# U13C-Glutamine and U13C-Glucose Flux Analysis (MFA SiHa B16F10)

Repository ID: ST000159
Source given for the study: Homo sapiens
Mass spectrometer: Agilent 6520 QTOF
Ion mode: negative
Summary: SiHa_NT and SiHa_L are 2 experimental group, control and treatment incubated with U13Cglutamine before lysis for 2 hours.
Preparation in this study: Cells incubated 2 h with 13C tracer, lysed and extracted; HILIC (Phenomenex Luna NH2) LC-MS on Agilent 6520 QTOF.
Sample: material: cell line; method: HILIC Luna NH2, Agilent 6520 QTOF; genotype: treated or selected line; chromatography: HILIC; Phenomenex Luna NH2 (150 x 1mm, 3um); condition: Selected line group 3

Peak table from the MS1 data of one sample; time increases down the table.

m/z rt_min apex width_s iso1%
294.993 18.39 2.2e3 9 -
312.845 18.39 1.2e3 7 -
196.911 18.42 2.7e3 10 -
211.075 18.42 1.5e3 14 -
408.815 18.42 1.2e3 14 -
330.899 18.44 3.2e3 24 -
312.985 18.44 1.1e3 8 -
192.070 18.47 1.7e3 81 -
134.936 18.47 1.6e3 154 -
230.910 18.47 1.5e3 73 -
168.965 18.47 1.2e3 46 -
254.893 18.49 2.4e3 22 -
235.181 18.49 1.2e3 49 -
177.036 18.51 1.8e3 6 -
447.277 18.51 1.4e3 43 -
308.078 18.51 1.2e3 8 -
370.860 18.52 2.9e3 7 -
348.843 18.52 2.1e3 38 -
430.828 18.54 1.6e3 6 -
374.851 18.56 1.4e3 19 -
286.913 18.57 1.7e3 25 -
250.874 18.57 1.5e3 49 -
252.867 18.57 1.4e3 10 -
216.020 18.57 1.2e3 19 -
330.900 18.59 3.5e3 41 -
219.565 18.59 2.2e3 20 -
364.804 18.59 1.1e3 57 -
271.099 18.61 1.9e3 85 -
332.865 18.61 1.9e3 17 -
478.088 18.61 1.3e3 20 -
260.912 18.61 1.1e3 21 -
313.996 18.62 2.6e3 24 -
174.060 18.62 2.2e3 83 -
354.852 18.64 1.4e3 83 -
348.847 18.67 2.5e3 10 -
439.965 18.67 1.3e3 20 -
276.864 18.67 1.2e3 15 -
326.844 18.69 1.2e3 35 -
289.063 18.69 1.1e3 15 -
294.890 18.71 3.7e3 39 -
94.983 18.71 2.9e3 162 -
175.957 18.71 1.2e3 37 -
156.988 18.74 2.8e3 128 -
249.020 18.74 2.1e3 81 -
433.289 18.74 1.1e3 12 -
416.270 18.76 1.8e3 263 -
260.917 18.76 1.3e3 10 -
432.266 18.77 1.1e3 20 -
308.883 18.79 1.6e3 24 -
957.969 18.79 1.5e3 227 -
414.854 18.79 1.3e3 33 -
312.884 18.81 1.5e3 6 -
372.866 18.82 1.5e3 16 -
193.903 18.82 1.3e3 11 -
272.093 18.82 1.2e3 12 -
216.916 18.82 1.1e3 13 -
236.866 18.84 3.8e3 162 -
440.950 18.86 2.6e3 20 -
410.020 18.86 1.6e3 21 -
157.124 18.87 1.2e3 56 -
424.975 18.89 1.4e3 16 -
371.867 18.91 1.4e3 22 -
447.276 18.91 1.3e3 36 -
445.969 18.91 1.2e3 18 -
236.916 18.91 1.2e3 7 -
252.868 18.92 1.3e3 7 -
409.015 18.92 1.2e3 22 -
192.953 18.94 2.7e3 67 -
485.969 18.94 1.4e3 19 -
468.996 18.94 1.4e3 18 -
448.004 18.96 3.3e3 19 -
503.999 18.96 3.0e3 19 -
230.861 18.96 2.9e3 83 -
196.911 18.96 2.8e3 30 -
346.058 18.96 2.5e3 19 -
177.038 18.96 1.9e3 20 -
428.030 18.96 1.8e3 17 -
414.864 18.96 1.7e3 15 -
233.048 18.96 1.6e3 12 -
449.290 18.96 1.4e3 201 -
247.046 18.96 1.4e3 19 -
211.078 18.96 1.2e3 57 -
490.796 18.96 1.1e3 30 -
374.858 18.97 1.5e3 25 -
408.816 18.97 1.3e3 7 -
208.935 18.97 1.2e3 30 -
253.022 18.99 3.2e3 142 -
289.062 19.01 1.4e3 14 -
134.048 19.01 1.2e3 24 -
356.844 19.01 1.1e3 31 -
285.100 19.04 1.7e3 32 -
177.035 19.04 1.3e3 5 -
330.847 19.06 2.5e3 47 -
475.301 19.06 1.4e3 21 -
475.847 19.09 1.1e3 11 -
208.073 19.11 1.4e3 26 -
230.913 19.11 1.1e3 12 -
230.863 19.12 2.9e3 24 -
195.036 19.12 1.4e3 23 -
193.907 19.12 1.2e3 22 -
260.918 19.14 1.5e3 21 -
374.854 19.16 1.7e3 25 -
312.890 19.17 1.9e3 8 -
233.044 19.17 1.8e3 15 -
230.909 19.17 1.2e3 11 -
314.922 19.17 1.1e3 10 -
168.966 19.17 1.1e3 46 -
272.885 19.24 3.4e3 5 -
254.896 19.24 2.5e3 29 -
866.852 19.24 1.3e3 13 71
368.851 19.26 1.5e3 45 -
146.030 19.27 1.4e3 117 -
193.902 19.27 1.3e3 22 -
276.874 19.29 1.3e3 15 -
312.898 19.31 2.6e3 25 20
271.882 19.31 2.1e3 104 -
577.240 19.31 1.3e3 33 29
866.355 19.32 1.5e3 30 79
177.037 19.32 1.4e3 20 -
368.805 19.34 2.0e3 81 -
193.054 19.34 1.5e3 15 -
314.875 19.34 1.4e3 19 -
247.048 19.34 1.2e3 23 -
330.847 19.36 2.6e3 9 -
368.856 19.36 1.3e3 26 -
430.828 19.37 2.1e3 47 -
372.865 19.37 1.6e3 27 -
432.266 19.37 1.2e3 35 -
250.871 19.39 1.5e3 21 -
254.897 19.41 2.4e3 9 -
150.946 19.41 2.3e3 213 -
208.072 19.41 1.8e3 60 -
380.906 19.41 1.5e3 60 -
350.847 19.41 1.3e3 33 -
432.271 19.41 1.3e3 8 -
348.852 19.42 2.2e3 10 -
249.022 19.44 2.3e3 24 -
304.173 19.44 1.1e3 7 -
254.959 19.47 2.3e3 5 -
252.867 19.47 1.4e3 29 -
419.088 19.49 2.4e3 27 24
330.848 19.51 2.7e3 8 -
259.923 19.51 2.1e3 70 -
191.020 19.51 1.8e3 20 -
330.899 19.52 3.4e3 21 -
414.868 19.52 2.6e3 19 -
342.001 19.52 1.9e3 20 -
252.862 19.52 1.3e3 12 -
247.038 19.54 2.7e3 25 -
408.817 19.54 1.7e3 7 -
371.867 19.54 1.6e3 9 -
264.012 19.54 1.3e3 19 -
344.016 19.56 1.8e3 22 -
271.098 19.56 1.6e3 26 -
195.033 19.56 1.5e3 12 -
384.969 19.56 1.2e3 11 -
476.843 19.57 1.4e3 11 -
338.991 19.59 2.1e3 22 -
354.855 19.59 1.6e3 30 -
288.910 19.61 2.2e3 32 -
475.843 19.61 1.8e3 42 -
404.978 19.61 1.6e3 24 -
313.995 19.61 1.5e3 23 -
439.881 19.61 1.3e3 16 -
390.813 19.61 1.2e3 10 -
248.973 19.62 1.7e3 34 -
285.096 19.62 1.4e3 22 -
276.876 19.62 1.4e3 30 -
192.073 19.62 1.1e3 8 -
272.930 19.64 1.2e3 6 -
442.871 19.64 1.2e3 26 -
330.998 19.64 1.1e3 7 -
312.990 19.67 1.5e3 8 -
380.911 19.69 2.0e3 7 -
204.915 19.69 1.1e3 11 -
260.922 19.71 1.5e3 6 -
307.081 19.72 2.5e3 84 -
312.891 19.72 2.3e3 6 -
408.825 19.72 1.5e3 16 -
256.961 19.72 1.2e3 17 -
272.882 19.74 3.4e3 150 -
230.861 19.76 2.9e3 107 -
192.950 19.76 2.3e3 13 -
285.100 19.76 1.6e3 33 -
350.851 19.76 1.2e3 16 -
254.960 19.77 2.3e3 33 -
196.995 19.77 1.9e3 79 -
330.994 19.77 1.2e3 63 -
442.018 19.79 3.2e3 20 -
447.031 19.79 1.9e3 17 -
332.862 19.79 1.7e3 11 -
168.965 19.79 1.3e3 29 -
431.831 19.79 1.2e3 41 -
261.127 19.79 1.1e3 22 -
272.091 19.82 1.2e3 24 -
374.860 19.84 1.6e3 22 -
204.913 19.86 1.5e3 16 -
442.867 19.86 1.3e3 5 -
250.872 19.91 1.3e3 36 -
517.857 19.91 1.2e3 8 -
